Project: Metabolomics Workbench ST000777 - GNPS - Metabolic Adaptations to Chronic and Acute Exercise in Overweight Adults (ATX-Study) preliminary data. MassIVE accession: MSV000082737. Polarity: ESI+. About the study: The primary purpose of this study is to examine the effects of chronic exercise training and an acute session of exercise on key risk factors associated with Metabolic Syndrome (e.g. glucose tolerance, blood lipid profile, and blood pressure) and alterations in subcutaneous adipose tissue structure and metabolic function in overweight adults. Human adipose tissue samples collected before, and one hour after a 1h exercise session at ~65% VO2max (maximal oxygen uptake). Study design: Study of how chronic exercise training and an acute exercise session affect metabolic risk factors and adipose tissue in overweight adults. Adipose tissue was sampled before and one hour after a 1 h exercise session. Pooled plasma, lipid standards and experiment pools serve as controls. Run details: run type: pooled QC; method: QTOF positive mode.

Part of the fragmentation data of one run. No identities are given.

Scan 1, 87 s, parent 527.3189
184.0709	6
184.0828	26
510.3154	5
527.3237	100

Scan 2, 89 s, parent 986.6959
459.2484	11
497.3539	4
518.3244	100
986.7065	38

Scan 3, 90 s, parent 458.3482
165.0932	11
177.1033	4
315.1706	65
441.3257	42
458.3462	100

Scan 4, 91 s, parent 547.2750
104.1084	22
124.9978	13
184.0738	100
185.0733	17
528.3505	31
529.3478	69
547.2804	5

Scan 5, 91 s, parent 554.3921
184.0737	15
478.3298	7
496.3421	100
554.3968	16

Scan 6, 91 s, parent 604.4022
184.0734	14
528.3334	6
546.3580	100
604.4075	18

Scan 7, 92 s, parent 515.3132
104.1079	13
162.9458	3
240.1030	4
313.2757	4
359.1911	3
476.7820	3
478.3313	12
485.7833	3
515.3127	100

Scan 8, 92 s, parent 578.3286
104.1029	9
104.1101	2
184.0738	2
266.0634	11
462.2873	13
518.3066	7
578.3259	100

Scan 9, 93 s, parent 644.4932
86.1003	2
104.1091	10
345.2057	7
345.2237	10
437.2008	63
459.2879	6
481.1986	16
481.2241	9
525.2357	9
528.2840	18
540.3188	26
584.3069	38
644.4920	100

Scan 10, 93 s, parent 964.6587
459.2495	9
496.3419	12
518.3249	100
964.6527	10

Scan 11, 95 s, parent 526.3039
104.1077	7
526.3029	100

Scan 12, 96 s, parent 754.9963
104.1073	4
184.0738	7
459.2489	19
478.3259	7
496.3405	75
497.3371	10
518.3239	100
519.3289	11
754.9910	45

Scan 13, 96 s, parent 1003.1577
104.1074	1
184.0761	1
459.2596	2
478.3301	1
496.3442	8
497.3506	2
510.3667	2
511.3519	1
518.3212	4
519.3319	1
755.4888	1
910.5337	1
991.6773	13
992.6825	10
993.6477	1
1003.1641	100

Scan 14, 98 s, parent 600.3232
104.1086	7
146.9827	3
203.0122	3
415.2609	6
437.2039	30
459.2552	32
518.3224	92
540.3058	11
600.3221	100

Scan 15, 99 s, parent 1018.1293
104.1076	3
184.0743	22
478.3317	9
496.3401	68
497.3402	4
504.3394	7
522.3566	62
625.4608	4
1018.1370	100

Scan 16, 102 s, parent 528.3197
86.0998	3
104.1082	4
184.0804	4
339.2812	3
387.3075	3
457.1955	3
469.2940	40
478.3381	2
510.3077	2
526.6932	3
528.3221	100

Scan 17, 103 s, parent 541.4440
104.1094	33
104.1201	11
121.1038	13
125.0013	16
162.9480	13
184.0695	19
236.9821	11
245.2237	5
316.9446	12
339.2981	9
372.9668	10
445.2050	25
457.1940	18
459.4185	11
470.3917	7
475.2131	15
504.3405	100
505.4208	15
506.4233	35
511.7818	19
511.8026	16
523.4128	13
523.4395	63
524.4250	12

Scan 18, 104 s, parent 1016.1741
104.1082	10
459.2651	9
479.3310	3
485.2373	13
496.3421	63
518.3018	3
518.3284	34
519.3306	3
519.3499	3
522.3439	12
523.3670	23
544.3362	78
544.3530	34
545.3256	51
560.3062	7
792.9794	16
912.4405	4
1016.1851	100

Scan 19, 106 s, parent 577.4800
59.0638	2
79.0569	1
81.0751	1
83.0894	1
95.0887	1
115.0781	1
123.1207	2
133.1008	1
147.1163	2
147.1304	1
165.1256	4
183.1412	1
193.1573	1
279.2325	4
478.1780	3
519.3439	2
521.2595	2
523.3675	2
541.4596	4
547.3011	1
559.3616	2
559.4712	1
559.4911	3
560.8184	4
577.4834	100

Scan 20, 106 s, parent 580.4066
184.0731	12
504.3477	6
522.3576	100
580.4122	14

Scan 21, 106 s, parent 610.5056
104.1087	3
184.0728	9
185.1238	3
279.2364	9
389.3408	4
399.3258	4
403.3594	6
435.3543	10
447.2505	11
461.3789	5
505.3576	9
522.3547	21
523.3619	100
539.4498	9
550.3536	6
551.2438	3
557.4579	40
575.4710	77
593.4801	64
610.5071	31

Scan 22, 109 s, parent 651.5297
59.0628	9
184.0741	6
325.2153	7
349.2219	12
353.2068	1
550.3709	4
651.5294	100

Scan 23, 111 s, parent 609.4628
104.1060	4
184.0756	11
504.3456	5
510.3568	8
522.3564	100
556.4442	4
574.4573	5
592.4645	4

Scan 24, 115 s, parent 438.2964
266.2845	34
284.2929	3
284.3002	7
319.1958	20
403.3355	6
420.2992	25
438.2969	100

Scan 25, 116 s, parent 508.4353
93.0721	3
100.1132	43
104.1096	16
125.0031	7
127.0884	4
184.0798	39
367.2853	47
379.1449	3
447.2412	14
490.3505	14
491.2878	11
491.3605	7
508.4364	100

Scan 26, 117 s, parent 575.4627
59.0627	100
59.0741	19
461.3538	13
461.3690	6
515.3282	20
519.2430	27
539.4428	11
557.4506	48
557.4776	14

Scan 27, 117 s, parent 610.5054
104.1077	5
184.0709	8
185.1218	7
277.2179	10
279.2319	24
281.2495	3
295.2225	5
297.2424	5
315.2603	5
389.3441	7
403.3614	6
425.3334	4
435.3472	10
447.2515	4
461.3705	3
492.2860	9
494.2807	3
510.3567	33
511.3611	25
521.4323	6
523.3619	19
539.4410	12
539.4699	3
548.3022	52
550.3076	7
557.4612	53
575.4656	100
593.4772	71

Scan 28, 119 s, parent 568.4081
184.0736	14
492.3456	7
510.3575	100
568.4109	13

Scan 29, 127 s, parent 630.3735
100.1115	3
119.0852	3
119.0946	1
237.1620	1
261.1140	1
263.1306	2
517.0222	3
519.0010	3
531.2725	22
532.3463	1
535.0294	5
546.3474	2
570.2300	3
570.2578	1
570.2847	2
613.5008	3
630.3810	100

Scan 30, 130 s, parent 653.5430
59.0638	7
295.1973	4
296.2002	3
319.1960	5
337.2017	8
337.2613	4
375.1953	9
396.2747	2
397.1673	8
397.2405	3
473.3051	3
533.3072	10
533.3352	12
533.3682	2
552.4354	15
593.2665	8
593.3381	4
593.3528	2
593.4011	65
593.4377	2
594.3136	6
609.3864	12
633.4354	6
635.3875	7
635.4263	7
636.3978	3
651.3393	3
653.5452	100

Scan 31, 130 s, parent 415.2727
295.1950	100
355.2184	21
355.2553	11

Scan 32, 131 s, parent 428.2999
57.0709	3
100.1116	3
271.1574	61
299.1437	9
369.1194	3
411.1763	16
428.2975	100

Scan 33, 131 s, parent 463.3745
463.1885	17
463.2888	7
463.3070	26
463.3286	4
463.3442	13
463.3722	100
463.4012	4

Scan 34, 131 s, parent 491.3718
275.1950	7
311.1689	10
491.3676	100

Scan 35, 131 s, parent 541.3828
245.1516	3
421.2393	4
481.3226	1
481.3459	3
488.4133	3
524.4454	14
541.3890	100

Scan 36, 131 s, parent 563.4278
162.9559	14
283.1931	9
339.2484	7
341.3014	4
503.2615	18
503.2844	4
504.2534	88
545.4150	12
563.4321	100

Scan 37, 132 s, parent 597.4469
104.1110	1
195.1403	1
281.2110	4
477.2362	2
537.3184	4
538.2946	13
561.4856	6
579.4423	6
579.4757	6
579.4972	1
597.4482	100

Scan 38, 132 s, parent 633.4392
377.2031	5
548.3502	3
548.3679	5
573.4163	100
616.1668	5
616.1855	9

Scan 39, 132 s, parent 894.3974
521.1392	4
594.1636	15
638.1581	83
656.1660	5
894.4036	100

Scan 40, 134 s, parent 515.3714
247.1681	16
265.1776	27
273.1822	23
323.2369	7
411.1755	17
455.1861	13
455.2459	4
498.4189	2
515.3740	100

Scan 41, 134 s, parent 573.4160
453.1854	62
471.2087	3
513.2134	5
513.2382	4
513.3407	11
555.4322	4
555.4632	3
573.4236	100

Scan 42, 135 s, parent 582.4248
184.0725	19
506.3589	5
524.3721	100
582.4221	15

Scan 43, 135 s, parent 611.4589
184.0719	21
279.2300	4
280.2338	6
295.1939	100
295.2318	4
355.0708	3
404.3643	13
428.3546	3
522.4321	4
524.3708	70
551.4332	91
558.4565	6
558.4861	6
576.4719	40
593.4081	8
593.4768	5
594.4796	17
594.4951	6

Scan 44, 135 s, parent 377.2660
214.9520	4
256.9671	46
317.0209	2
317.0423	3
377.2696	100

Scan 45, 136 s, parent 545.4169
104.1090	12
486.2589	4
486.2796	19
545.4159	100

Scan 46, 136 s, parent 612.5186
245.2281	5
263.2432	4
279.2325	17
315.2492	7
357.3477	4
391.3604	16
399.3209	7
403.3640	4
405.3726	15
435.3501	20
487.0607	3
507.3656	4
524.3719	5
525.3775	24
541.4473	5
541.4753	7
559.4794	42
577.4786	100
595.4963	82
612.5212	40

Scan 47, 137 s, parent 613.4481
121.1065	4
280.2318	6
298.2431	5
316.2569	4
391.3510	14
392.3624	7
404.3840	3
405.3709	4
406.3562	3
406.3781	3
435.3444	3
436.3541	17
524.4490	5
526.3886	9
553.3136	10
559.4644	7
560.4797	52
577.4734	7
578.4952	73
595.4893	15
596.4985	100
613.4403	81

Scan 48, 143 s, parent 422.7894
109.0990	7
118.9242	8
162.9488	9
184.0777	53
208.0035	5
321.2093	79
323.2228	59
422.7949	100

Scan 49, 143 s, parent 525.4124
86.0970	5
104.1075	20
105.1101	6
124.9997	8
184.0736	100
185.0772	29
342.3106	6
507.3668	56
523.7129	3

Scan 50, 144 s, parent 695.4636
104.1086	7
506.2739	4
554.3351	100
554.8383	20
562.3087	6
580.5380	8
605.1829	3
635.4619	4
664.2612	3
695.4630	42

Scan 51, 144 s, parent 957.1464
104.1074	9
487.2776	8
546.3522	46
562.3270	2
617.1816	2
698.3155	3
786.5152	2
815.9866	3
816.0125	11
816.0360	6
816.0546	1
957.1474	100
